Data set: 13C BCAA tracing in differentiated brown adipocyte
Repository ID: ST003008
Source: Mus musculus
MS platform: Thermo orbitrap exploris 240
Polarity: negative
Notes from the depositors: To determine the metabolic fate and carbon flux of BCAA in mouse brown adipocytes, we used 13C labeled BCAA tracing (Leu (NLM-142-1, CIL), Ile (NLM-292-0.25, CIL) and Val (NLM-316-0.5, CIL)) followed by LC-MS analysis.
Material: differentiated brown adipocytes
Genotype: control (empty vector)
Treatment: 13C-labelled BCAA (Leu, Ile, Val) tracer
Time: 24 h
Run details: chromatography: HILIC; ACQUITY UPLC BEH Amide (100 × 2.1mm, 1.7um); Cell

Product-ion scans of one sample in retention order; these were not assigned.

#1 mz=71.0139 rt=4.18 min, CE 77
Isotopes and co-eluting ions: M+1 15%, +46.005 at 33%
intense, over 40%	71.0139
moderate, 10 to 40%	41.0033
faint, up to 10%	43.0190, 44.9982, 52.1298

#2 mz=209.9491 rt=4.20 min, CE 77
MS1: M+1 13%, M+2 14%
intense, over 40%	61.9884
moderate, 10 to 40%	209.9491

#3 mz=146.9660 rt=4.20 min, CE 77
intense, over 40%	61.9884

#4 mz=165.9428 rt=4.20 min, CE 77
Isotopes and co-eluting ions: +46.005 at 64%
intense, over 40%	61.9884
moderate, 10 to 40%	101.9809
faint, up to 10%	80.9653

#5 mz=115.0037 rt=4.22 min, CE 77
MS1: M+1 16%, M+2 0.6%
intense, over 40%	71.0139, 115.0037
moderate, 10 to 40%	41.0033
faint, up to 10%	43.0189, 44.9982

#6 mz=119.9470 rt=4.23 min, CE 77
intense, over 40%	61.9884
faint, up to 10%	45.9935, 119.9470

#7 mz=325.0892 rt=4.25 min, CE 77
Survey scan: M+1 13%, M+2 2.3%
intense, over 40%	61.9883

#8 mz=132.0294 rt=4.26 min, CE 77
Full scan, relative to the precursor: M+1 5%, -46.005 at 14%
intense, over 40%	87.0362
moderate, 10 to 40%	41.0308, 44.9983, 59.0413, 132.0293

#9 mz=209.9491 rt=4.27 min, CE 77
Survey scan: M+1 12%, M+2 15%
intense, over 40%	61.9884
moderate, 10 to 40%	209.9491

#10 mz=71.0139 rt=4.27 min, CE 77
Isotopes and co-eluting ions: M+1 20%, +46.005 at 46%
intense, over 40%	71.0139
moderate, 10 to 40%	41.0033, 43.0189
faint, up to 10%	53.0034, 55.2676, 64.5844, 65.2860, 69.5081

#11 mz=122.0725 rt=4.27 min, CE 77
intense, over 40%	61.0206, 61.9884, 79.9574, 91.0586, 94.9809, 122.0726
faint, up to 10%	76.0396

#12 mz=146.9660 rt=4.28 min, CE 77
intense, over 40%	61.9884

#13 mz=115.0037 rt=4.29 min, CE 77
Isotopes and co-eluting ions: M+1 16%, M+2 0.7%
intense, over 40%	71.0139, 115.0037
moderate, 10 to 40%	41.0033
faint, up to 10%	43.0189, 44.9982, 87.0088

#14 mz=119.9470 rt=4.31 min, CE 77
intense, over 40%	61.9884
faint, up to 10%	119.9472

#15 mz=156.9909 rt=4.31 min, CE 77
intense, over 40%	59.0139
moderate, 10 to 40%	112.9226

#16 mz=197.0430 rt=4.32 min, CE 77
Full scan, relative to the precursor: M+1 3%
intense, over 40%	61.9884
moderate, 10 to 40%	178.9839
faint, up to 10%	76.9701, 126.0564, 134.8654

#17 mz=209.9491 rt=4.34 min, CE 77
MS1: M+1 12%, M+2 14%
intense, over 40%	61.9884
moderate, 10 to 40%	209.9491

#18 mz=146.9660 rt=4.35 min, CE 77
intense, over 40%	61.9884

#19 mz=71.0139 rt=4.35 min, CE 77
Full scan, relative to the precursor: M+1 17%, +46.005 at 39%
intense, over 40%	71.0139
moderate, 10 to 40%	41.0033
faint, up to 10%	42.0513, 43.0189, 44.9982, 53.0033, 57.2526, 62.0606

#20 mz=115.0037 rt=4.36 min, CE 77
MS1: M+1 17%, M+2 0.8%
intense, over 40%	71.0139, 115.0038
moderate, 10 to 40%	41.0033
faint, up to 10%	43.0189, 44.9982

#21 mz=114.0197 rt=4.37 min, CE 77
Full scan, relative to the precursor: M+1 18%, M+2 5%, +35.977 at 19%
intense, over 40%	71.0139
moderate, 10 to 40%	41.0033, 114.0197
faint, up to 10%	43.0189, 44.9982, 70.0299

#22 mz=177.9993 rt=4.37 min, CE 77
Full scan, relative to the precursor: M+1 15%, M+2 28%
intense, over 40%	61.9883, 66.0098
moderate, 10 to 40%	92.9282, 119.9475, 136.0270, 148.0805

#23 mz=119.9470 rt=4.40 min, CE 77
intense, over 40%	61.9884
faint, up to 10%	119.9471

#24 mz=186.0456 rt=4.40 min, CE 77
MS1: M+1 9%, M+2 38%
intense, over 40%	115.0210
moderate, 10 to 40%	42.9997
faint, up to 10%	71.0140

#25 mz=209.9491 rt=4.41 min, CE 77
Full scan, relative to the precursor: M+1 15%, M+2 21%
intense, over 40%	61.9884
moderate, 10 to 40%	209.9493

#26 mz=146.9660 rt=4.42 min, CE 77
intense, over 40%	61.9884
faint, up to 10%	89.0245

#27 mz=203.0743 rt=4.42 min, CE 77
intense, over 40%	71.4871, 79.9102, 102.5106, 123.9315, 125.9575, 187.2470

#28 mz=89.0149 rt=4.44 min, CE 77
intense, over 40%	43.0190
moderate, 10 to 40%	41.0033
faint, up to 10%	71.0138

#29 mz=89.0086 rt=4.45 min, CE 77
intense, over 40%	43.0190
moderate, 10 to 40%	41.0033
faint, up to 10%	71.0140

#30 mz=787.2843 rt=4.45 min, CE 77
intense, over 40%	119.9471, 127.0447, 146.9662, 345.1119, 373.2302

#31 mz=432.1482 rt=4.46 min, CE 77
intense, over 40%	187.0419
moderate, 10 to 40%	61.9885, 115.0209
faint, up to 10%	186.0456

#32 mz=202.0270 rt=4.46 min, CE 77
intense, over 40%	49.4834, 52.7195, 64.7496, 83.2783, 87.4953, 102.7564, 131.2578, 154.3228, 158.2027, 181.5349

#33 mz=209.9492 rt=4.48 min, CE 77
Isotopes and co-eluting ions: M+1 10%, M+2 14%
intense, over 40%	61.9884
moderate, 10 to 40%	209.9492
faint, up to 10%	152.9961

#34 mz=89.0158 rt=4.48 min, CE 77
intense, over 40%	43.0190
moderate, 10 to 40%	41.0033
faint, up to 10%	71.0139

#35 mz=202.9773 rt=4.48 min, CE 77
intense, over 40%	46.5413, 50.3349, 50.6018, 56.3085, 60.8388, 65.5519, 73.1539, 74.0350, 85.6546, 104.0944, 109.9728, 137.4916, 165.5130

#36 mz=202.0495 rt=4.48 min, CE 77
intense, over 40%	45.6062, 52.3707, 57.6637, 59.3413, 63.7686, 76.1870, 79.8206, 94.1622, 94.4173, 95.8304, 96.3898, 153.9888, 193.4022

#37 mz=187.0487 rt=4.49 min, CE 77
intense, over 40%	115.0209
moderate, 10 to 40%	42.9997
faint, up to 10%	71.0140

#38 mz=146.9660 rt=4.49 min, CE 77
intense, over 40%	61.9884

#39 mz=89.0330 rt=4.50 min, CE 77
intense, over 40%	43.0190
moderate, 10 to 40%	41.0033

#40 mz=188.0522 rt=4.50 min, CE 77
intense, over 40%	42.9997, 115.0209, 116.0243
moderate, 10 to 40%	114.0246
faint, up to 10%	71.0139, 72.0173

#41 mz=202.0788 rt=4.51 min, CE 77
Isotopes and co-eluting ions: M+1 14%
intense, over 40%	49.0307, 66.9924, 73.9018, 78.9948, 119.1011, 161.0291, 182.1894, 200.1281

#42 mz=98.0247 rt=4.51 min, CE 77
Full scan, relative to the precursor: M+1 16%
intense, over 40%	98.0248
faint, up to 10%	60.9086, 61.9883, 71.0140, 78.9012, 80.0779

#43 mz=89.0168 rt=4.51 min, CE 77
intense, over 40%	43.0190
moderate, 10 to 40%	41.0033

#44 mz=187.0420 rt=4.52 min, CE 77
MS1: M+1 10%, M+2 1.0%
intense, over 40%	115.0209, 187.0419
moderate, 10 to 40%	42.9997
faint, up to 10%	71.0140

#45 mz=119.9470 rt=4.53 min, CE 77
intense, over 40%	61.9884
faint, up to 10%	119.9471

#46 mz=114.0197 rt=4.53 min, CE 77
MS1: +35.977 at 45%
intense, over 40%	71.0139
moderate, 10 to 40%	41.0033
faint, up to 10%	43.0189, 44.9982

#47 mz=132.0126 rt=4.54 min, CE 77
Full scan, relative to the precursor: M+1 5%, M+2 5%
intense, over 40%	87.0363, 132.0126
faint, up to 10%	41.0308, 42.0033, 44.9982, 59.0413, 73.0805, 114.0246, 115.0209

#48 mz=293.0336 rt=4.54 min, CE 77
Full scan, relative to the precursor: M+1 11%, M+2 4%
intense, over 40%	89.0245
moderate, 10 to 40%	61.9884, 220.1469, 221.0124, 221.1548, 232.9555, 236.1058
faint, up to 10%	71.0139, 76.9701, 126.9052, 131.0020, 151.9336, 193.9448, 201.0072, 203.0232, 293.0340

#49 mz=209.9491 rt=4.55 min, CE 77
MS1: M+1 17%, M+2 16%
intense, over 40%	61.9884
moderate, 10 to 40%	209.9492
faint, up to 10%	78.9591, 152.9960

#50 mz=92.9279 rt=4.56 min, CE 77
intense, over 40%	92.9281
moderate, 10 to 40%	65.0146, 65.0622, 69.0711, 83.0288

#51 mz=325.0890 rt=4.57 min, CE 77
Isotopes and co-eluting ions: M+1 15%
intense, over 40%	61.9884
